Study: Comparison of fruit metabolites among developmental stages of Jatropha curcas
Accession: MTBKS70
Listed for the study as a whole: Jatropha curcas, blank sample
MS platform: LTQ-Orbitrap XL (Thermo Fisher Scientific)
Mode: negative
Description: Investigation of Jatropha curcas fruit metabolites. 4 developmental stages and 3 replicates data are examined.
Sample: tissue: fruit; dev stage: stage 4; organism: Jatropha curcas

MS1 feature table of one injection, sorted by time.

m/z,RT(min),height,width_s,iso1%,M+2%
539.198,20.21,7.4e4,11,-,-
599.196,20.24,5.2e5,9,35,-
553.191,20.24,4.9e5,9,27,-
447.149,20.24,1.2e5,9,-,-
565.154,20.27,3.6e5,11,26,-
405.212,20.27,1.4e5,7,-,-
569.222,20.27,1.1e5,7,-,-
1047.085,20.31,2.7e5,11,102,-
544.029,20.31,1.1e5,13,72,-
461.165,20.34,3.1e5,10,-,-
452.030,20.34,3.0e5,13,44,-
1038.080,20.34,2.9e5,15,109,-
166.998,20.34,2.0e5,15,-,-
457.022,20.34,1.5e5,15,52,-
300.998,20.34,1.4e5,19,-,-
1299.643,20.34,1.4e5,10,89,-
727.589,20.34,1.3e5,13,50,-
580.029,20.37,5.1e5,13,49,-
672.025,20.37,4.1e5,13,79,-
1116.083,20.37,3.7e5,10,157,-
736.595,20.37,3.4e5,11,58,-
663.020,20.37,2.5e5,13,61,-
571.023,20.37,2.0e5,13,79,-
1134.572,20.37,1.0e5,8,97,-
539.038,20.37,1.0e5,10,53,-
1290.639,20.37,9.8e4,10,115,-
596.034,20.37,9.8e4,11,-,-
1103.379,20.37,9.7e4,6,93,-
494.007,20.37,9.4e4,13,-,-
175.025,20.37,7.4e4,13,-,-
968.197,20.37,7.3e4,17,65,-
815.056,20.40,3.1e5,34,39,-
173.045,20.40,1.4e5,9,-,-
453.038,20.40,1.3e5,13,-,-
1474.195,20.40,1.3e5,13,98,44
831.088,20.40,9.9e4,11,-,-
553.005,20.40,7.8e4,24,-,-
861.062,20.43,5.5e5,34,-,-
477.066,20.43,3.7e5,9,23,-
773.082,20.43,3.2e5,21,45,-
1061.083,20.43,2.8e5,9,93,-
720.157,20.43,1.4e5,16,-,-
797.046,20.43,1.3e5,46,-,-
832.150,20.43,1.3e5,7,-,-
576.038,20.43,1.2e5,11,53,-
576.627,20.43,9.4e4,11,-,-
487.181,20.43,9.1e4,8,-,-
462.997,20.43,8.7e4,14,-,-
437.165,20.46,4.3e5,9,15,-
628.187,20.46,3.6e5,7,26,-
744.377,20.46,3.4e5,9,36,-
433.207,20.46,2.9e5,9,27,-
981.083,20.46,2.3e5,21,-,-
437.144,20.46,8.9e4,11,-,-
153.019,20.46,8.1e4,9,-,-
466.004,20.46,8.0e4,18,54,-
979.064,20.46,7.4e4,14,91,-
987.312,20.49,2.4e5,9,-,-
888.321,20.49,2.4e5,11,48,-
759.181,20.49,2.2e5,7,-,-
575.189,20.49,1.8e5,11,-,-
742.285,20.49,1.2e5,9,-,-
761.177,20.49,1.1e5,7,-,-
613.145,20.49,1.1e5,9,-,-
925.165,20.49,1.0e5,7,-,-
796.201,20.52,6.8e5,10,43,-
327.050,20.52,3.7e5,10,-,-
357.061,20.52,2.7e5,9,25,-
510.088,20.52,2.3e5,12,-,-
1445.178,20.52,1.7e5,7,85,-
1244.301,20.52,1.5e5,9,80,-
581.113,20.52,1.4e5,10,-,-
537.087,20.52,1.2e5,10,-,-
480.169,20.52,1.2e5,9,-,-
583.165,20.52,8.6e4,9,-,-
429.082,20.52,8.1e4,12,-,-
429.152,20.52,7.6e4,7,-,-
785.192,20.52,7.3e4,9,-,-
1103.083,20.55,7.1e5,21,56,21
787.098,20.55,2.5e5,10,62,-
483.069,20.55,1.7e5,10,-,-
588.098,20.55,1.5e5,10,-,-
1001.291,20.55,1.4e5,7,45,-
476.041,20.55,1.3e5,14,76,-
589.167,20.55,9.4e4,8,-,-
667.061,20.55,9.3e4,10,-,-
553.191,20.58,5.7e5,10,26,-
355.103,20.58,1.6e5,10,-,-
902.300,20.58,1.6e5,10,29,-
1129.111,20.58,1.3e5,12,29,-
137.024,20.58,1.2e5,9,-,-
773.160,20.58,9.4e4,9,-,-
401.108,20.58,8.8e4,8,-,-
1127.606,20.58,8.7e4,7,-,-
738.105,20.58,8.5e4,8,-,-
385.113,20.61,2.9e5,10,28,-
862.065,20.61,2.0e5,36,-,-
775.148,20.61,1.8e5,10,52,-
1159.131,20.61,1.2e5,10,-,-
405.212,20.61,8.8e4,10,-,-
531.149,20.61,7.7e4,7,-,-
593.149,20.63,3.9e5,9,39,-
551.038,20.63,2.4e5,24,64,-
490.038,20.63,1.2e5,24,-,-
983.099,20.63,9.9e4,16,52,-
982.086,20.63,8.9e4,21,-,-
905.176,20.66,1.5e5,9,49,-
623.139,20.69,5.1e5,9,38,-
1179.431,20.69,1.9e5,28,-,-
1448.787,20.69,1.6e5,28,80,53
735.285,20.69,1.3e5,14,63,-
699.206,20.69,9.1e4,30,-,-
199.097,20.69,8.2e4,26,-,-
1008.218,20.69,7.4e4,38,83,-
613.110,20.69,7.4e4,9,-,-
1001.108,20.72,6.9e5,12,49,14
926.242,20.72,1.6e5,9,-,-
693.295,20.72,1.6e5,7,-,-
853.090,20.72,1.4e5,12,93,-
1319.647,20.72,1.4e5,37,82,-
363.144,20.72,1.3e5,7,-,-
409.149,20.72,1.2e5,9,-,-
962.496,20.72,1.1e5,29,-,-
833.356,20.72,9.1e4,28,50,67
797.103,20.72,8.2e4,9,-,-
1322.649,20.72,7.9e4,24,39,-
461.165,20.75,5.2e5,9,24,-
1028.066,20.75,1.0e5,12,99,-
172.098,20.75,1.0e5,9,-,-
1051.284,20.75,9.7e4,35,-,-
599.105,20.75,8.4e4,14,-,-
128.959,20.75,8.1e4,16,-,-
440.927,20.78,4.0e5,28,18,54
1178.427,20.78,3.4e5,33,-,-
698.214,20.78,3.0e5,24,-,-
801.077,20.78,2.2e5,21,51,-
581.149,20.78,1.8e5,9,-,-
384.078,20.78,1.8e5,93,18,35
630.048,20.78,1.7e5,10,66,-
1272.118,20.78,1.4e5,7,117,-
1261.104,20.78,1.3e5,12,65,-
971.337,20.78,1.1e5,7,-,-
112.986,20.78,8.3e4,39,-,-
543.524,20.78,7.8e4,23,-,-
563.139,20.78,7.6e4,12,-,-
667.280,20.81,5.2e5,9,28,-
483.019,20.81,3.4e5,9,25,-
307.139,20.81,3.2e5,9,-,-
438.930,20.81,3.2e5,30,20,-
1087.051,20.81,2.7e5,16,57,-
403.196,20.81,2.4e5,7,-,-
1147.690,20.81,1.9e5,52,25,-
449.202,20.81,1.6e5,9,-,-
300.192,20.81,1.5e5,7,-,-
639.053,20.81,1.0e5,12,88,-
963.499,20.81,9.0e4,26,-,-
431.191,20.81,8.8e4,7,-,-
599.196,20.84,5.1e5,10,31,-
582.038,20.84,5.1e5,23,58,-
535.108,20.84,4.6e5,9,26,-
573.032,20.84,3.0e5,16,43,-
1109.093,20.84,2.1e5,17,-,-
554.044,20.84,1.4e5,10,49,-
838.211,20.84,1.4e5,9,-,-
709.071,20.84,9.4e4,5,-,-
902.299,20.84,8.0e4,7,-,-
525.079,20.87,1.1e5,9,-,-
877.330,20.87,9.2e4,37,-,-
475.033,20.90,5.6e5,21,54,-
327.050,20.90,5.2e5,10,16,-
510.087,20.90,4.6e5,9,20,-
941.196,20.90,1.9e5,7,-,-
357.061,20.90,1.7e5,10,-,-
937.201,20.90,1.6e5,7,-,-
1015.088,20.90,1.3e5,14,-,-
537.087,20.90,1.2e5,10,-,-
1417.180,20.90,1.2e5,7,-,-
671.054,20.90,1.1e5,10,-,-
787.098,20.92,7.4e5,9,38,-
615.227,20.92,3.3e5,11,30,-
393.045,20.92,3.0e5,11,34,-
819.197,20.92,2.4e5,7,37,-
1415.166,20.92,2.1e5,7,-,-
543.022,20.92,1.5e5,18,-,-
628.186,20.95,2.5e5,9,-,-
498.035,20.95,1.8e5,18,42,-
429.152,20.95,1.1e5,9,-,-
829.289,20.95,1.0e5,7,-,-
960.070,20.95,9.6e4,37,-,-
393.176,20.98,3.3e5,9,-,-
367.103,20.98,2.1e5,9,-,-
742.285,20.98,1.2e5,11,-,-
479.082,20.98,1.1e5,7,-,-
613.145,20.98,1.0e5,9,-,-
465.103,21.01,4.3e5,9,19,-
166.998,21.01,3.5e5,28,-,-
281.139,21.01,3.1e5,9,-,-
593.516,21.01,2.1e5,32,-,-
831.088,21.01,1.6e5,9,-,-
452.028,21.01,1.2e5,11,47,-
657.585,21.05,2.1e5,32,32,-
661.048,21.05,1.7e5,9,45,-
898.696,21.05,1.2e5,28,-,-
437.025,21.05,1.0e5,22,-,-
1145.086,21.05,1.0e5,11,81,-
379.160,21.05,7.5e4,8,-,-
1066.076,21.08,1.8e5,18,90,-
1417.091,21.08,1.3e5,28,-,-
575.270,21.08,1.3e5,9,-,-
645.239,21.08,1.2e5,11,-,-
701.301,21.08,1.2e5,8,-,-
967.022,21.08,1.0e5,11,-,-
652.043,21.08,7.9e4,13,118,-
967.140,21.08,7.5e4,28,-,-
501.018,21.11,3.0e5,35,47,-
451.524,21.11,2.2e5,32,26,-
1141.622,21.11,2.1e5,22,106,-
1407.082,21.11,1.2e5,21,-,-
172.098,21.11,1.1e5,9,-,-
298.983,21.11,1.1e5,32,-,-
1033.373,21.11,9.4e4,21,143,-
442.017,21.11,8.9e4,28,63,-
581.186,21.14,1.9e5,19,42,-
1067.078,21.14,1.5e5,20,-,-
925.094,21.14,1.4e5,30,50,-
1451.106,21.14,1.4e5,21,99,-
495.150,21.14,1.3e5,9,-,-
898.193,21.14,1.2e5,41,55,-
863.181,21.14,1.1e5,9,-,-
1397.573,21.14,1.0e5,30,108,-
967.003,21.14,9.6e4,32,-,-
447.009,21.14,8.4e4,26,-,-
967.125,21.14,7.6e4,30,-,-
1316.176,21.17,4.5e5,33,56,-
593.014,21.17,3.7e5,32,-,-
506.033,21.17,3.3e5,33,-,-
594.012,21.17,2.5e5,22,55,-
509.223,21.17,1.8e5,9,-,-
1133.619,21.17,1.2e5,34,-,-
913.025,21.17,1.0e5,24,42,-
949.020,21.17,9.4e4,30,-,-
1316.679,21.17,8.6e4,21,-,-
584.009,21.20,2.4e5,24,64,-
492.013,21.20,1.6e5,37,51,-
1034.376,21.20,1.0e5,23,-,-
407.170,21.20,1.0e5,9,-,-
1005.041,21.20,9.7e4,35,-,-
934.053,21.20,9.7e4,34,-,-
985.557,21.20,8.9e4,24,-,-
517.023,21.20,8.4e4,41,-,-
1452.615,21.20,8.2e4,11,-,-
169.014,21.23,3.0e5,44,-,-
1415.086,21.23,2.8e5,19,107,-
300.998,21.23,1.4e5,32,-,-
952.582,21.23,1.4e5,9,-,-
658.086,21.23,1.3e5,35,-,-
913.036,21.23,7.8e4,32,-,-
451.022,21.26,5.1e5,28,29,-
949.559,21.26,5.0e5,28,32,-
1424.088,21.26,3.8e5,22,137,-
937.094,21.26,3.8e5,11,45,-
456.014,21.26,2.8e5,30,58,-
1442.099,21.26,2.8e5,22,134,-
506.534,21.26,1.4e5,33,31,-
1452.107,21.26,1.3e5,19,-,-
465.009,21.26,8.2e4,28,-,-
638.046,21.26,7.8e4,20,72,-
648.579,21.26,7.4e4,28,-,-
539.249,21.30,3.3e5,9,-,-
1187.036,21.30,1.9e5,32,67,87
1030.063,21.30,1.5e5,33,45,-
1406.076,21.30,8.7e4,28,139,-
967.011,21.30,7.7e4,11,-,-
1433.093,21.33,5.5e5,22,148,-
1132.616,21.33,1.3e5,24,117,-
1397.065,21.33,1.2e5,22,-,-
853.091,21.33,1.2e5,15,-,-
985.055,21.33,8.2e4,34,94,-
1057.063,21.33,7.6e4,37,-,-
393.046,21.36,5.7e5,11,37,-
555.051,21.36,3.4e5,17,55,-
1111.109,21.36,3.0e5,17,49,27
959.568,21.36,2.2e5,28,-,-
502.016,21.39,8.5e4,13,-,-
1194.114,21.39,8.1e4,9,135,-
355.212,21.39,7.8e4,15,-,-
1212.122,21.42,5.5e5,7,102,-
337.092,21.42,1.6e5,11,-,-
1318.182,21.42,1.4e5,35,-,-
1457.177,21.42,1.3e5,7,56,-
250.072,21.42,8.7e4,15,-,-
1398.572,21.42,8.7e4,28,38,-
853.593,21.42,7.8e4,24,57,-
433.113,21.42,7.3e4,9,-,-
838.212,21.45,5.4e5,11,46,-
1003.044,21.45,3.7e5,32,43,-
709.072,21.45,3.5e5,11,46,66
525.079,21.45,3.3e5,11,28,30
387.129,21.45,1.9e5,9,-,-
979.213,21.45,1.8e5,7,-,-
1203.117,21.45,1.5e5,11,153,-
403.196,21.45,1.4e5,13,24,-
552.098,21.45,1.4e5,9,-,-
617.208,21.45,9.2e4,7,-,-
667.281,21.48,2.5e5,11,39,-
1066.076,21.48,1.3e5,9,56,-
321.097,21.48,1.1e5,11,-,-
983.098,21.48,7.8e4,11,-,-
465.103,21.51,5.1e5,11,23,-
569.223,21.51,2.9e5,9,-,-
582.038,21.51,2.8e5,13,38,-
615.228,21.51,2.6e5,9,40,-
511.108,21.51,9.6e4,11,-,-
153.019,21.51,8.3e4,11,-,-
1058.071,21.51,7.5e4,9,-,-
1165.083,21.54,6.2e5,13,50,23
595.165,21.54,2.4e5,9,26,-
433.207,21.54,1.2e5,15,-,-
979.066,21.54,9.2e4,13,-,-
842.348,21.54,7.9e4,20,-,-
645.238,21.57,3.0e5,9,28,-
497.201,21.57,1.2e5,9,-,-
823.339,21.60,2.9e5,7,31,-
811.301,21.60,1.7e5,13,52,-
1035.074,21.60,1.1e5,36,76,-
509.222,21.60,9.4e4,9,-,-
1011.056,21.60,9.1e4,20,-,-
441.081,21.60,8.3e4,7,-,-
969.322,21.63,3.5e5,11,44,-
365.144,21.63,2.1e5,9,-,-
937.056,21.63,1.3e5,13,32,-
345.155,21.63,9.3e4,11,-,-
359.134,21.63,8.2e4,22,-,-
951.072,21.66,2.2e5,120,-,-
403.196,21.66,1.1e5,9,-,-
765.295,21.66,1.1e5,20,-,-
1142.437,21.69,3.7e5,7,65,-
681.238,21.69,2.5e5,18,35,-
1013.297,21.69,2.0e5,7,55,71
829.306,21.69,1.6e5,11,62,-
923.077,21.69,1.6e5,14,43,-
673.175,21.69,1.3e5,9,-,-
1321.646,21.69,1.2e5,22,-,-
321.024,21.69,1.1e5,21,-,-
597.181,21.69,8.7e4,7,-,-
171.066,21.69,7.5e4,13,-,-
221.045,21.72,1.5e5,11,-,-
611.254,21.72,8.0e4,9,-,-
199.106,21.72,7.7e4,50,-,-
215.032,21.75,1.5e5,13,-,-
112.985,21.75,1.3e5,20,-,-
841.311,21.75,8.1e4,9,-,-
186.113,21.78,3.6e5,7,-,-
217.108,21.78,1.6e5,12,-,-
965.087,21.78,1.1e5,9,-,-
623.160,21.78,1.1e5,13,30,-
641.113,21.81,2.3e5,11,41,-
539.248,21.81,1.7e5,11,-,-
834.274,21.81,1.6e5,11,-,-
363.129,21.81,1.4e5,9,-,-
599.102,21.81,1.1e5,11,-,-
521.141,21.81,9.4e4,7,-,-
857.324,21.84,3.7e5,7,49,-
565.118,21.84,3.6e5,9,29,-
942.258,21.84,2.0e5,7,-,-
971.338,21.84,1.5e5,9,46,-
1206.434,21.84,1.2e5,7,77,-
629.126,21.84,1.1e5,9,-,-
323.098,21.84,1.1e5,9,-,-
813.119,21.84,1.0e5,7,-,-
555.089,21.84,8.8e4,7,-,-
401.181,21.87,7.4e5,9,21,-
1017.207,21.87,2.1e5,9,51,-
868.221,21.87,1.3e5,9,-,-
544.048,21.87,1.0e5,12,54,-
739.082,21.87,7.8e4,9,-,-
870.310,21.90,6.2e5,9,51,-
683.254,21.90,5.5e5,8,30,-
741.170,21.90,4.2e5,7,29,57
557.178,21.90,3.6e5,9,29,22
1089.416,21.90,2.4e5,7,65,-
477.139,21.90,1.6e5,12,-,-
584.197,21.90,1.4e5,7,-,-
130.992,21.90,1.1e5,82,-,-
652.633,21.90,8.2e4,10,64,-
531.243,21.93,4.1e5,8,20,-
827.313,21.93,3.9e5,7,61,-
477.066,21.93,3.0e5,8,27,-
953.306,21.93,2.9e5,7,42,-
501.269,21.93,2.4e5,8,-,-
467.074,21.93,1.7e5,11,-,-
751.114,21.93,1.7e5,8,48,-
1176.422,21.93,1.4e5,10,66,-
863.290,21.93,8.9e4,7,-,-
1047.281,21.93,8.7e4,6,-,-
766.130,21.93,8.1e4,6,63,-
780.206,21.96,5.7e5,10,35,10
617.149,21.96,5.6e5,10,28,-
863.202,21.96,2.7e5,8,-,-
883.211,21.96,2.5e5,8,123,-
